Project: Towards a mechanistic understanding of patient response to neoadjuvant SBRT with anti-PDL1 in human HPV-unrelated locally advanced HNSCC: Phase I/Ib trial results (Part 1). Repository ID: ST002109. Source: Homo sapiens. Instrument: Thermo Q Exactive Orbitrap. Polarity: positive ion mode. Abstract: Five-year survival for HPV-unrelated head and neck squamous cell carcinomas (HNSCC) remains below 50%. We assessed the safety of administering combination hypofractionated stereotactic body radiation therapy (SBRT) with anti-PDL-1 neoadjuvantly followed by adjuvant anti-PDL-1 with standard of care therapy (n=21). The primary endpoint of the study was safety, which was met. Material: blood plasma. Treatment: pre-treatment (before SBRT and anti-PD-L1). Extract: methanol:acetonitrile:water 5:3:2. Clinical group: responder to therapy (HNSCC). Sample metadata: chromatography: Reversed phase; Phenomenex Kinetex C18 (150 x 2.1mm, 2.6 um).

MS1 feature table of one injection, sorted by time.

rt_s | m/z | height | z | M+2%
146 | 154.134 | 8.6e3 | - | -
146 | 102.068 | 7.1e3 | - | -
147 | 85.068 | 2.0e4 | - | -
147 | 156.065 | 1.2e4 | - | -
147 | 146.060 | 8.0e3 | - | -
147 | 307.274 | 1.9e4 | - | -
147 | 162.077 | 1.2e4 | - | -
147 | 219.107 | 1.2e4 | - | -
147 | 257.114 | 1.1e4 | - | -
147 | 160.080 | 9.3e3 | - | -
147 | 94.041 | 9.1e3 | - | -
147 | 179.129 | 8.6e3 | - | -
147 | 154.093 | 7.3e3 | - | -
147 | 112.076 | 1.3e4 | - | -
147 | 135.075 | 8.0e3 | - | -
147 | 134.045 | 7.5e3 | - | -
148 | 108.056 | 1.4e5 | - | -
148 | 113.060 | 4.2e4 | - | -
148 | 595.135 | 1.2e4 | - | -
148 | 118.065 | 1.2e4 | - | -
148 | 248.059 | 1.1e4 | - | -
148 | 256.263 | 1.0e4 | - | -
148 | 168.065 | 9.7e3 | - | -
148 | 180.113 | 8.9e3 | - | -
148 | 123.055 | 1.5e5 | - | -
148 | 120.056 | 1.2e5 | - | -
148 | 150.066 | 1.0e5 | - | -
148 | 464.131 | 1.5e4 | - | -
148 | 298.082 | 1.2e4 | - | -
148 | 178.081 | 1.0e4 | - | -
148 | 114.043 | 1.0e4 | - | -
148 | 111.044 | 9.1e3 | - | -
148 | 391.284 | 9.0e3 | - | -
148 | 374.099 | 8.7e3 | - | -
148 | 236.114 | 8.3e3 | - | -
148 | 86.037 | 8.0e3 | - | -
148 | 140.037 | 7.5e3 | - | -
149 | 101.048 | 9.9e3 | - | -
149 | 465.128 | 9.5e3 | - | -
149 | 83.037 | 8.8e3 | - | -
